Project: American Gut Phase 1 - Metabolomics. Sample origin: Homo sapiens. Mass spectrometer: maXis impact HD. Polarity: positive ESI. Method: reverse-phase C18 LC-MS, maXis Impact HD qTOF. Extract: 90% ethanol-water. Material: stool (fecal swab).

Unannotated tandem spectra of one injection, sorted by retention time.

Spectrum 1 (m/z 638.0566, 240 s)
{"m_z": [80.0540, 89.0595, 102.0665, 124.0826, 133.0858, 134.0879, 136.8379, 137.0643, 146.0947, 155.1006, 157.0892, 166.0909, 173.0802, 177.1121, 178.1171, 199.1282, 218.1258, 221.1366, 232.1279, 243.1445, 243.1680, 265.1607, 302.1542, 329.1456, 414.1994, 505.8085, 613.3431, 628.6309],
 "I": [19, 100, 26, 17, 57, 12, 12, 13, 12, 24, 8, 15, 12, 51, 9, 17, 9, 15, 11, 10, 12, 20, 9, 8, 9, 10, 10, 8]}

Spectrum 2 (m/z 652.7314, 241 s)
{"m_z": [80.0552, 89.0591, 89.1122, 102.0687, 113.0642, 131.0720, 133.0858, 144.0754, 168.1108, 177.1126, 188.1080, 190.1221, 199.1250, 219.1212, 221.1392, 243.1538, 252.1586, 265.1706, 272.7796, 279.1460, 283.1839, 287.1697, 294.3331, 340.2348, 460.2852, 571.3171, 650.0234, 650.8959],
 "I": [24, 48, 11, 23, 16, 11, 100, 18, 15, 59, 12, 12, 22, 13, 43, 36, 10, 14, 13, 11, 11, 13, 11, 14, 10, 11, 19, 11]}

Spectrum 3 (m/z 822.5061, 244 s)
{"m_z": [133.0835, 155.0638, 157.1008, 215.1255, 216.1302, 239.0575, 239.1362, 241.1401, 249.1462, 285.0852, 303.1780, 310.9587, 333.9924, 348.2145, 352.0977, 365.1414, 411.2539, 520.0843, 520.3748, 521.1993, 630.6333, 688.3437, 723.4538, 785.3187, 805.0053, 806.4919, 809.1792, 822.5161],
 "I": [11, 9, 10, 55, 10, 9, 9, 12, 10, 10, 26, 10, 11, 12, 11, 9, 13, 10, 12, 10, 10, 11, 12, 11, 10, 12, 12, 100]}

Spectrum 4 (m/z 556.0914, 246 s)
{"m_z": [80.0547, 87.0459, 89.0594, 90.0613, 102.0682, 124.0799, 133.0848, 134.0901, 144.0731, 146.0940, 155.0976, 162.1121, 166.0906, 168.1090, 173.1045, 177.1133, 178.1177, 199.1279, 209.1097, 210.1115, 221.1355, 229.1414, 231.1220, 241.1268, 245.1575, 346.2095, 349.1406, 414.2460],
 "I": [30, 24, 96, 22, 59, 50, 100, 29, 18, 32, 29, 13, 15, 36, 15, 71, 15, 31, 14, 15, 26, 40, 14, 15, 14, 15, 15, 14]}

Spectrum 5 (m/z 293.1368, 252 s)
{"m_z": [80.0579, 81.0685, 117.0573, 139.0566, 150.0881, 160.9935, 203.9357, 224.0946, 227.0753, 233.1173, 256.1728, 275.1900, 276.1992, 293.1325],
 "I": [7, 6, 5, 6, 5, 6, 9, 8, 4, 10, 6, 8, 8, 100]}

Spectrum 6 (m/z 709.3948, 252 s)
{"m_z": [133.0849, 135.0084, 151.0747, 181.1234, 197.1199, 201.1289, 243.1535, 254.1415, 264.0953, 273.1693, 276.1551, 299.0590, 309.1643, 351.0392, 363.1195, 375.0016, 413.1247, 419.2182, 469.2029, 523.7742, 526.9189, 550.2454, 579.3323, 612.2068, 643.0757, 650.3325, 701.3973, 709.4034],
 "I": [23, 11, 7, 8, 7, 8, 8, 6, 8, 9, 7, 7, 17, 8, 8, 8, 7, 7, 8, 8, 7, 10, 7, 7, 7, 7, 8, 100]}

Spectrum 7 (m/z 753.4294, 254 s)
{"m_z": [103.0376, 125.0607, 146.0932, 195.1254, 221.1390, 250.1484, 255.0542, 291.1742, 311.1614, 317.1964, 320.1573, 344.1022, 349.1740, 386.2211, 421.2481, 435.2571, 437.2397, 455.1898, 497.8677, 502.9725, 514.2365, 647.0247, 681.3735, 682.9036, 709.4136, 734.0106, 750.7603, 751.3654],
 "I": [72, 57, 60, 55, 55, 57, 62, 60, 57, 83, 60, 57, 57, 64, 62, 68, 74, 72, 85, 100, 55, 85, 57, 66, 62, 68, 89, 91]}

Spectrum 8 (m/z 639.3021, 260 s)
{"m_z": [80.0508, 87.0397, 89.0579, 102.0673, 124.0792, 133.0858, 146.0952, 177.1099, 205.0574, 207.0547, 221.1314, 232.1254, 249.9952, 257.1302, 284.1247, 285.1513, 301.1558, 303.1417, 328.1999, 329.1439, 344.3852, 387.1838, 429.1700, 430.1689, 431.1791, 516.2371, 635.9131, 639.3040],
 "I": [18, 18, 68, 21, 30, 100, 28, 37, 14, 20, 22, 22, 14, 23, 19, 17, 59, 30, 16, 19, 14, 14, 39, 30, 17, 37, 14, 79]}

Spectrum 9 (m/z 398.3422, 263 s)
{"m_z": [119.0879, 131.9566, 133.0848, 158.1092, 162.0945, 183.0370, 186.0563, 188.1157, 192.9998, 196.0872, 224.1569, 238.1427, 245.9365, 268.0894, 280.3238, 293.2529, 318.9234, 321.2456, 336.1956, 337.1608, 357.2750, 366.9946, 376.7273, 382.3136, 395.0129, 396.1807, 396.3284, 398.3440],
 "I": [1, 2, 2, 2, 2, 2, 2, 1, 3, 2, 1, 1, 1, 1, 2, 2, 2, 2, 2, 2, 3, 2, 2, 1, 1, 1, 3, 100]}

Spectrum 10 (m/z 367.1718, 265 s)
{"m_z": [90.9760, 105.0698, 146.1069, 147.1144, 161.1308, 184.0389, 193.1151, 209.1299, 237.0985, 241.1106, 256.9193, 259.0760, 264.2148, 267.0890, 273.1870, 279.2238, 282.1170, 292.2260, 307.1523, 333.0010, 347.2446, 349.1913, 350.2354, 351.2491, 365.1197, 365.1619, 365.1955, 367.1692],
 "I": [5, 7, 8, 7, 9, 9, 9, 7, 8, 8, 7, 9, 14, 9, 9, 5, 7, 6, 30, 5, 7, 7, 6, 6, 7, 17, 6, 100]}

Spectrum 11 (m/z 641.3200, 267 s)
{"m_z": [133.0829, 140.0705, 146.0932, 162.1399, 166.0848, 177.1102, 189.1013, 190.1202, 209.1227, 221.1373, 229.1281, 242.1207, 287.1416, 301.1552, 302.1437, 302.1613, 335.1172, 401.1660, 413.1671, 429.1629, 430.1685, 431.1717, 474.2656, 516.2319, 517.2304, 638.3889, 639.3090, 641.3279],
 "I": [41, 12, 20, 14, 16, 27, 14, 12, 13, 22, 22, 14, 20, 43, 12, 17, 14, 28, 12, 44, 34, 20, 15, 100, 44, 23, 27, 55]}

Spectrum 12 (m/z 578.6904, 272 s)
{"m_z": [89.0611, 121.0666, 133.0847, 149.0845, 159.1181, 183.1377, 200.1275, 221.1472, 232.1329, 241.8128, 266.0977, 267.1046, 292.0869, 292.1118, 308.1532, 309.1451, 422.1755, 438.1930, 456.2151, 457.2205, 480.2608, 482.1963, 483.2008, 538.7911, 575.2540, 575.3073, 576.2756, 576.3870],
 "I": [31, 14, 39, 16, 19, 25, 15, 14, 19, 13, 100, 24, 21, 26, 23, 26, 15, 16, 79, 23, 15, 21, 16, 16, 30, 20, 24, 18]}
